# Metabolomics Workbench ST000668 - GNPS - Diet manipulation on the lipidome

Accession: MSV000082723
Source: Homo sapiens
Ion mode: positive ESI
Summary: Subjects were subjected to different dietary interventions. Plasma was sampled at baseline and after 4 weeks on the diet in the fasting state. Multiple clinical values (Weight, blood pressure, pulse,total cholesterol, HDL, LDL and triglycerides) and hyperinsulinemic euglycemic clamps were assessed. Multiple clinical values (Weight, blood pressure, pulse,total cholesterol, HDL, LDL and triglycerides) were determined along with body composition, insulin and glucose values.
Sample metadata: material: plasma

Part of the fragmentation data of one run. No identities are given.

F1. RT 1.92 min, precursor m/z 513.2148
219.056 = 134; 250.978 = 44; 298.272 = 124; 319.127 = 50; 319.191 = 88; 327.217 = 57; 335.180 = 39; 337.202 = 313; 341.266 = 592; 353.128 = 99; 355.205 = 40; 376.317 = 981; 379.241 = 82; 379.258 = 171; 393.190 = 125; 449.280 = 45; 449.331 = 45; 457.153 = 1000; 487.204 = 749; 487.322 = 93; 487.358 = 287; 513.215 = 334

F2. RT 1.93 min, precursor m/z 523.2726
59.063 = 62; 104.108 = 132; 105.112 = 26; 125.000 = 52; 184.073 = 1000; 185.076 = 247; 219.056 = 40; 298.275 = 82; 319.295 = 27; 337.205 = 57; 341.266 = 221; 376.318 = 433; 379.253 = 142; 449.318 = 38; 457.153 = 779; 487.203 = 294; 487.359 = 127; 505.348 = 310; 513.213 = 269; 513.356 = 105; 521.692 = 38; 523.275 = 79

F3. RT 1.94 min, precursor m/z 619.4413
279.231 = 61; 327.200 = 23; 371.225 = 260; 521.437 = 28; 523.359 = 69; 532.334 = 61; 553.430 = 47; 557.454 = 75; 570.457 = 1000; 575.466 = 190; 593.476 = 106; 610.503 = 42; 619.438 = 459

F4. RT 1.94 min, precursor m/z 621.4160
279.232 = 47; 327.203 = 24; 371.228 = 235; 473.268 = 38; 523.359 = 73; 532.342 = 47; 532.395 = 26; 539.441 = 27; 553.427 = 61; 557.452 = 60; 570.362 = 34; 570.457 = 982; 575.471 = 193; 593.477 = 133; 610.505 = 52; 619.152 = 29; 619.439 = 1000; 621.420 = 175

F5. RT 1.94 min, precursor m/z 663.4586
279.231 = 40; 371.228 = 212; 435.348 = 29; 473.266 = 28; 523.359 = 99; 532.337 = 68; 539.447 = 21; 553.433 = 26; 557.453 = 106; 570.458 = 1000; 575.466 = 211; 593.468 = 43; 593.486 = 90; 610.506 = 57; 619.189 = 20; 619.440 = 940; 619.489 = 28; 619.519 = 23; 621.329 = 73; 621.418 = 293; 663.464 = 867

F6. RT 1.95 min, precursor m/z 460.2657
119.084 = 1000; 133.063 = 26; 135.080 = 104

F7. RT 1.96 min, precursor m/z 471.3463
119.087 = 87; 131.089 = 56; 173.129 = 108; 220.121 = 73; 221.135 = 105; 223.146 = 53; 235.147 = 65; 236.151 = 224; 279.228 = 306; 332.148 = 51; 385.345 = 55; 389.342 = 46; 395.326 = 84; 403.358 = 500; 413.340 = 592; 415.215 = 129; 431.354 = 439; 449.363 = 787; 460.269 = 250; 466.174 = 76; 466.387 = 467; 471.342 = 1000

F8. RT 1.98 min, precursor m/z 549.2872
59.063 = 28; 119.086 = 25; 133.086 = 34; 177.112 = 38; 327.201 = 425; 509.405 = 78; 526.431 = 1000; 532.278 = 65

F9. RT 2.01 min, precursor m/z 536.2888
147.021 = 31; 165.030 = 131; 183.042 = 179; 184.073 = 25; 229.002 = 417; 347.295 = 23; 379.107 = 76; 435.170 = 1000; 435.352 = 27; 491.231 = 150; 501.391 = 127; 519.404 = 92; 536.293 = 132

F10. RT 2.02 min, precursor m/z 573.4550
133.085 = 30; 165.030 = 41; 183.041 = 85; 184.073 = 42; 229.002 = 325; 347.296 = 34; 372.230 = 30; 373.236 = 34; 374.239 = 47; 379.108 = 90; 417.162 = 32; 435.168 = 1000; 435.352 = 40; 476.294 = 24; 491.232 = 186; 501.395 = 139; 519.401 = 102; 536.177 = 24; 536.287 = 136; 536.359 = 102; 536.422 = 28; 573.463 = 415

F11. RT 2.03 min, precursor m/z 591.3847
59.062 = 30; 184.074 = 13; 229.002 = 31; 372.228 = 12; 373.235 = 29; 374.234 = 25; 379.107 = 12; 435.171 = 217; 491.233 = 39; 501.396 = 27; 519.400 = 19; 531.168 = 13; 533.348 = 19; 536.290 = 43; 536.375 = 16; 555.440 = 16; 556.443 = 24; 573.289 = 12; 573.373 = 63; 573.462 = 245; 574.454 = 17; 591.387 = 1000

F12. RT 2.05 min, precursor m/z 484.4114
133.086 = 80; 177.111 = 81; 195.119 = 24; 239.148 = 31; 283.174 = 787; 284.178 = 44; 285.179 = 40; 465.377 = 220; 482.360 = 111; 482.403 = 1000; 484.409 = 134

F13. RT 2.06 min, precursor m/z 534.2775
124.999 = 44; 184.073 = 825; 327.290 = 52; 377.091 = 30; 433.153 = 216; 475.267 = 27; 492.342 = 208; 510.354 = 1000; 534.271 = 136

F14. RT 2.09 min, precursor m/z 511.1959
86.097 = 35; 104.108 = 206; 105.111 = 45; 124.999 = 44; 147.021 = 32; 184.073 = 1000; 185.076 = 249; 321.029 = 259; 328.294 = 42; 377.091 = 633; 433.153 = 412; 443.334 = 54; 455.136 = 83; 487.360 = 143; 489.216 = 494; 493.347 = 360; 506.243 = 80; 511.198 = 212

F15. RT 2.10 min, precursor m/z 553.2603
327.290 = 56; 473.262 = 526; 511.201 = 21; 511.359 = 115; 512.199 = 22; 531.275 = 92; 531.388 = 64; 532.275 = 24; 532.336 = 1000; 532.394 = 31; 547.268 = 382; 547.358 = 99; 553.254 = 844

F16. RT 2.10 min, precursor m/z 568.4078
184.071 = 31; 327.286 = 31; 456.140 = 46; 473.262 = 307; 510.354 = 220; 511.356 = 101; 512.206 = 42; 530.628 = 26; 531.270 = 44; 531.382 = 30; 532.276 = 31; 532.336 = 722; 547.267 = 240; 547.359 = 68; 553.255 = 1000

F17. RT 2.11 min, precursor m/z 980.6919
263.129 = 25; 397.201 = 24; 531.273 = 221; 532.338 = 99; 576.331 = 320; 589.326 = 1000; 980.698 = 21

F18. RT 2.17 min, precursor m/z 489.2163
147.020 = 156; 151.098 = 22; 165.030 = 75; 175.015 = 49; 177.115 = 23; 195.123 = 426; 241.062 = 27; 244.996 = 22; 254.980 = 21; 321.030 = 335; 375.917 = 34; 377.093 = 1000; 377.325 = 345; 381.083 = 33; 394.356 = 207; 421.341 = 21; 433.156 = 577; 437.148 = 25; 465.319 = 31; 465.437 = 24; 489.216 = 780

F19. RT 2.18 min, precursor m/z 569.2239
147.020 = 35; 165.030 = 29; 195.122 = 29; 313.205 = 44; 321.028 = 222; 331.215 = 44; 377.092 = 527; 377.326 = 167; 379.094 = 23; 381.089 = 29; 394.355 = 77; 421.373 = 25; 433.154 = 315; 489.217 = 401; 489.366 = 87; 511.205 = 25; 511.357 = 26; 533.287 = 22; 534.287 = 209; 551.316 = 41; 551.432 = 64; 569.231 = 1000

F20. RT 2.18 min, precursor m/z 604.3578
165.032 = 25; 254.990 = 27; 313.204 = 32; 321.030 = 133; 331.216 = 34; 377.090 = 308; 377.322 = 70; 394.353 = 71; 433.153 = 171; 437.150 = 36; 489.217 = 261; 489.365 = 67; 491.212 = 24; 511.187 = 20; 511.206 = 22; 511.356 = 39; 534.284 = 155; 551.313 = 32; 551.449 = 46; 569.229 = 1000; 569.415 = 331; 604.363 = 61

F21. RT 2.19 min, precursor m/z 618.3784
88.113 = 434; 119.086 = 17; 321.032 = 52; 337.234 = 33; 339.249 = 44; 377.093 = 104; 377.328 = 44; 394.356 = 22; 433.152 = 67; 435.136 = 15; 489.216 = 113; 489.365 = 29; 493.216 = 13; 511.357 = 16; 534.288 = 92; 558.178 = 22; 569.229 = 579; 569.418 = 166; 599.471 = 24; 604.347 = 18; 604.368 = 33; 618.379 = 1000

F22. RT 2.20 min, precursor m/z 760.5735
133.086 = 54; 177.112 = 48; 503.307 = 168; 547.333 = 128; 569.229 = 23; 617.474 = 97; 618.378 = 81; 618.479 = 67; 716.553 = 993; 760.577 = 1000

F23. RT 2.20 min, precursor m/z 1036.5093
119.086 = 35; 397.201 = 51; 411.179 = 28; 503.306 = 36; 531.276 = 1000; 547.270 = 24; 547.332 = 89; 548.302 = 503; 617.474 = 22; 716.552 = 279; 760.580 = 641; 1036.511 = 334

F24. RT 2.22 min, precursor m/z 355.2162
151.096 = 1000; 295.193 = 39; 313.205 = 358; 331.217 = 394; 333.301 = 185; 350.285 = 31; 350.327 = 148; 355.214 = 23

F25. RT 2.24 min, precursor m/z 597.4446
119.086 = 96; 133.064 = 41; 263.127 = 125; 307.117 = 25; 397.200 = 90; 411.179 = 57; 531.273 = 1000; 548.300 = 127; 597.446 = 452

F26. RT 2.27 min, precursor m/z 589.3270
59.063 = 229; 119.086 = 27; 133.064 = 15; 263.128 = 52; 307.120 = 14; 377.090 = 23; 397.201 = 49; 411.180 = 18; 433.157 = 16; 489.214 = 37; 531.274 = 347; 553.255 = 387; 576.331 = 468; 589.328 = 1000

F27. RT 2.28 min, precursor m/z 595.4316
397.199 = 23; 531.273 = 238; 553.257 = 224; 576.331 = 312; 577.481 = 32; 589.326 = 1000; 589.430 = 199; 595.434 = 106

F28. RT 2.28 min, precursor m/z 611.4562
279.233 = 34; 280.233 = 26; 313.207 = 48; 331.215 = 59; 397.199 = 31; 531.271 = 215; 551.435 = 33; 553.257 = 230; 558.463 = 27; 559.471 = 34; 560.483 = 42; 576.330 = 266; 576.472 = 77; 577.483 = 68; 589.327 = 1000; 589.426 = 168; 594.489 = 55; 595.432 = 205; 595.486 = 31

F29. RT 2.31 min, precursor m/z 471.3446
147.023 = 73; 165.035 = 45; 195.124 = 130; 246.227 = 39; 292.986 = 200; 313.204 = 65; 321.027 = 51; 328.191 = 76; 331.216 = 94; 335.035 = 43; 335.212 = 73; 373.314 = 48; 376.063 = 39; 377.092 = 258; 377.199 = 244; 377.265 = 1000; 377.293 = 188; 380.397 = 39; 395.209 = 130; 437.244 = 45; 438.142 = 42; 471.341 = 753

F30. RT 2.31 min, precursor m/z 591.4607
59.063 = 230; 60.066 = 32; 119.084 = 37; 133.064 = 36; 195.121 = 31; 292.985 = 35; 317.188 = 41; 321.032 = 28; 328.175 = 32; 335.029 = 56; 339.250 = 50; 373.259 = 35; 377.087 = 84; 377.194 = 35; 377.216 = 38; 377.264 = 475; 377.299 = 89; 437.248 = 33; 471.276 = 49; 471.341 = 594; 574.449 = 89; 591.455 = 1000

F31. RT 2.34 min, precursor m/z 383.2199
57.079 = 55; 83.055 = 83; 115.053 = 78; 119.086 = 1000; 135.021 = 84; 147.081 = 99; 211.053 = 40; 301.217 = 221

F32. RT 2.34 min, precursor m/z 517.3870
119.086 = 36; 147.079 = 96; 147.117 = 140; 157.099 = 21; 159.018 = 32; 161.132 = 32; 165.031 = 32; 177.032 = 33; 195.044 = 23; 211.048 = 73; 223.048 = 25; 237.150 = 64; 266.187 = 27; 301.215 = 116; 383.198 = 1000; 383.331 = 442; 517.385 = 349

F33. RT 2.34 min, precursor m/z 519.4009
135.019 = 47; 135.113 = 31; 143.083 = 24; 147.080 = 36; 147.117 = 24; 159.022 = 42; 163.118 = 26; 237.147 = 137; 239.158 = 62; 241.063 = 41; 283.164 = 84; 295.224 = 23; 301.216 = 130; 382.110 = 39; 383.200 = 1000; 383.221 = 72; 383.330 = 186; 415.304 = 27; 502.396 = 30; 517.386 = 749; 519.395 = 210

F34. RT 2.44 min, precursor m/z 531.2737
119.085 = 184; 133.065 = 38; 133.085 = 32; 177.112 = 47; 184.072 = 24; 283.175 = 568; 472.312 = 22; 479.393 = 144; 496.339 = 93; 496.420 = 1000; 531.271 = 172

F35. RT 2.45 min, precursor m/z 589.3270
59.063 = 202; 133.065 = 29; 237.164 = 24; 243.099 = 40; 263.128 = 102; 282.252 = 22; 283.174 = 345; 307.116 = 46; 397.200 = 130; 411.178 = 50; 472.310 = 81; 479.393 = 207; 496.341 = 134; 496.419 = 1000; 531.273 = 987; 531.384 = 256; 558.457 = 41; 576.331 = 484; 576.385 = 30; 576.477 = 99; 587.529 = 22; 589.325 = 509

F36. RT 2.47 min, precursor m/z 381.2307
57.077 = 64; 123.117 = 31; 135.111 = 33; 326.220 = 204; 327.174 = 204; 327.226 = 1000; 335.297 = 52; 339.213 = 792; 352.317 = 875; 357.223 = 107

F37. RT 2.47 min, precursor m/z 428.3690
60.084 = 37; 85.029 = 218; 85.035 = 29; 135.113 = 74; 149.131 = 39; 161.132 = 101; 321.208 = 114; 327.075 = 200; 327.226 = 653; 327.245 = 201; 335.292 = 145; 335.304 = 58; 339.221 = 1000; 352.319 = 380; 353.234 = 30; 357.223 = 374; 381.263 = 31; 399.268 = 95; 411.168 = 96

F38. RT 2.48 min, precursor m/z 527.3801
184.072 = 29; 235.146 = 21; 239.148 = 123; 327.226 = 35; 331.147 = 24; 339.221 = 35; 341.305 = 64; 381.266 = 36; 428.374 = 64; 435.368 = 70; 452.395 = 118; 464.306 = 21; 482.323 = 75; 501.376 = 1000; 527.378 = 181

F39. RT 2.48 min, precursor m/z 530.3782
184.072 = 44; 185.076 = 30; 186.076 = 40; 235.148 = 21; 239.149 = 102; 339.222 = 23; 341.303 = 62; 428.373 = 69; 435.369 = 48; 452.392 = 82; 464.312 = 30; 471.308 = 78; 482.331 = 81; 501.375 = 1000; 527.380 = 325; 530.379 = 270

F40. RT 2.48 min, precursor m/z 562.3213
104.107 = 33; 184.073 = 52; 186.076 = 23; 239.148 = 70; 327.229 = 25; 331.140 = 20; 341.304 = 87; 427.284 = 20; 428.373 = 50; 435.366 = 46; 452.394 = 95; 464.312 = 24; 471.305 = 174; 482.324 = 90; 501.374 = 1000; 503.251 = 116; 509.366 = 40; 527.379 = 350; 530.377 = 411; 562.326 = 740

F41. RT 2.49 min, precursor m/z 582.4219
184.073 = 155; 341.302 = 29; 428.374 = 29; 435.366 = 24; 452.392 = 43; 471.305 = 89; 482.324 = 43; 501.375 = 490; 503.253 = 104; 506.362 = 44; 524.370 = 1000; 527.378 = 170; 530.377 = 175; 562.325 = 618; 582.419 = 105

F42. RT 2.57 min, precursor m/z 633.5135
184.073 = 412; 341.305 = 36; 506.359 = 135; 524.371 = 1000; 633.517 = 39

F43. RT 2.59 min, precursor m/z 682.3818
525.180 = 90; 581.242 = 422; 637.305 = 865; 659.287 = 1000; 680.182 = 32

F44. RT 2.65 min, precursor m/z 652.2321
163.110 = 22; 184.073 = 39; 219.174 = 1000; 239.147 = 122; 435.369 = 87; 452.391 = 158; 533.277 = 99; 550.385 = 243; 583.249 = 58; 583.382 = 373

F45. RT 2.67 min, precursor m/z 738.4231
102.092 = 21; 102.128 = 215; 337.023 = 35; 393.085 = 49; 469.117 = 38; 525.179 = 265; 581.240 = 918; 637.302 = 462; 675.256 = 1000; 738.421 = 932

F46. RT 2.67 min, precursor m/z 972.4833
581.241 = 126; 637.302 = 1000; 638.309 = 206; 654.330 = 382; 655.333 = 61; 738.418 = 37; 972.481 = 155

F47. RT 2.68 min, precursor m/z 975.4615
581.241 = 172; 582.244 = 41; 637.304 = 1000; 638.307 = 315; 639.308 = 23; 654.328 = 115; 655.332 = 47; 659.285 = 234; 660.288 = 116; 972.478 = 87; 972.981 = 47; 975.459 = 50

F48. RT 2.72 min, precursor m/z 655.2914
337.025 = 29; 393.087 = 31; 394.091 = 24; 525.181 = 61; 526.185 = 152; 581.244 = 161; 582.246 = 692; 637.306 = 120; 638.307 = 1000; 639.320 = 29; 639.958 = 22

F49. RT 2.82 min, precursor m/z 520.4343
102.129 = 46; 104.108 = 46; 135.076 = 157; 325.272 = 1000; 467.395 = 878; 503.417 = 759; 503.427 = 203

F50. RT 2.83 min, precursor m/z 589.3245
59.063 = 372; 119.086 = 80; 133.064 = 39; 263.128 = 116; 307.120 = 31; 397.200 = 124; 411.182 = 52; 531.273 = 1000; 553.257 = 283; 569.232 = 54; 576.332 = 362; 589.326 = 442

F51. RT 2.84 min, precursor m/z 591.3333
59.064 = 37; 263.127 = 81; 307.118 = 25; 397.201 = 79; 411.175 = 42; 531.272 = 1000; 553.254 = 260; 569.231 = 35; 576.330 = 332; 589.325 = 553; 589.431 = 22; 591.338 = 61

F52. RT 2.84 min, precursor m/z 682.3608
337.021 = 23; 393.087 = 26; 525.179 = 125; 581.242 = 606; 637.304 = 1000; 654.330 = 88; 659.286 = 768; 682.362 = 896

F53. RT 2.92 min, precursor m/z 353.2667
139.110 = 34; 198.988 = 162; 265.248 = 94; 276.224 = 48; 282.278 = 1000; 304.263 = 788; 353.266 = 733

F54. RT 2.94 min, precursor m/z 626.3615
88.113 = 95; 263.129 = 32; 282.278 = 21; 339.250 = 120; 353.270 = 23; 391.284 = 23; 397.201 = 43; 433.369 = 23; 483.191 = 28; 531.272 = 383; 538.390 = 186; 539.257 = 118; 562.488 = 25; 584.314 = 88; 597.308 = 154; 597.449 = 151; 619.338 = 25; 619.381 = 122; 619.492 = 1000; 626.359 = 265

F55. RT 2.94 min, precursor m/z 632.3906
102.128 = 69; 263.126 = 51; 339.248 = 167; 397.202 = 67; 433.371 = 68; 531.272 = 436; 538.384 = 212; 538.419 = 25; 539.251 = 99; 539.273 = 41; 544.462 = 32; 562.488 = 45; 584.311 = 151; 597.265 = 31; 597.310 = 226; 597.444 = 230; 609.406 = 58; 619.381 = 150; 619.490 = 1000; 626.357 = 375; 626.480 = 41; 632.388 = 105

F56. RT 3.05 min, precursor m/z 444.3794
59.063 = 1000; 121.025 = 31; 133.085 = 48; 149.021 = 735; 150.090 = 26; 167.037 = 91; 178.117 = 28; 206.149 = 101; 236.160 = 215; 250.179 = 348; 266.173 = 114; 284.293 = 574; 391.278 = 55; 391.300 = 111; 408.289 = 85; 408.303 = 113

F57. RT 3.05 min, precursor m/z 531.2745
117.070 = 24; 119.086 = 1000; 133.064 = 154; 135.080 = 27; 149.022 = 34; 235.147 = 28; 250.176 = 26; 263.128 = 89; 284.294 = 79; 307.117 = 38; 397.200 = 73; 408.309 = 22; 411.182 = 58; 444.378 = 23; 531.272 = 822

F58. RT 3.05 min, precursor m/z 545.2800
119.085 = 115; 133.064 = 111; 135.080 = 20; 183.041 = 23; 229.001 = 36; 235.149 = 35; 243.101 = 25; 263.128 = 100; 284.296 = 53; 307.120 = 40; 397.200 = 83; 411.180 = 88; 435.169 = 110; 444.379 = 24; 531.273 = 1000; 545.273 = 35

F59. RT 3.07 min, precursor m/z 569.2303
223.062 = 42; 285.010 = 20; 299.060 = 38; 355.069 = 73; 371.100 = 159; 419.184 = 50; 531.273 = 134; 552.466 = 22; 553.255 = 1000; 554.182 = 26; 554.257 = 844; 569.229 = 201

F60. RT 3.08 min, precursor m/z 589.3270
59.063 = 289; 119.086 = 41; 133.066 = 30; 263.128 = 98; 307.117 = 33; 397.201 = 108; 411.180 = 58; 531.274 = 1000; 553.256 = 84; 554.258 = 62; 569.227 = 29; 576.332 = 284; 589.328 = 325

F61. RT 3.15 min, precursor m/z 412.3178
241.114 = 23; 253.251 = 29; 275.256 = 106; 283.155 = 22; 283.229 = 28; 323.225 = 50; 327.287 = 175; 328.080 = 52; 329.243 = 676; 341.235 = 1000; 345.207 = 29; 345.304 = 31; 352.310 = 92; 355.248 = 28; 359.247 = 602; 377.339 = 37; 383.255 = 273; 383.282 = 250; 383.332 = 631; 395.278 = 47; 401.256 = 34; 401.292 = 151

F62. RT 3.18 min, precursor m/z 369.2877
253.251 = 184; 271.263 = 62; 327.288 = 1000; 345.299 = 526; 351.307 = 259; 362.326 = 91; 369.288 = 205

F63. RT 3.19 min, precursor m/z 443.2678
149.023 = 457; 209.080 = 87; 253.251 = 120; 271.259 = 68; 279.154 = 63; 323.227 = 100; 327.216 = 82; 327.288 = 1000; 341.235 = 526; 345.229 = 67; 345.299 = 635; 351.307 = 345; 359.246 = 367; 362.326 = 137; 369.286 = 504; 383.237 = 81; 383.282 = 72; 391.283 = 109; 401.287 = 91; 413.263 = 606; 413.318 = 102; 443.268 = 159
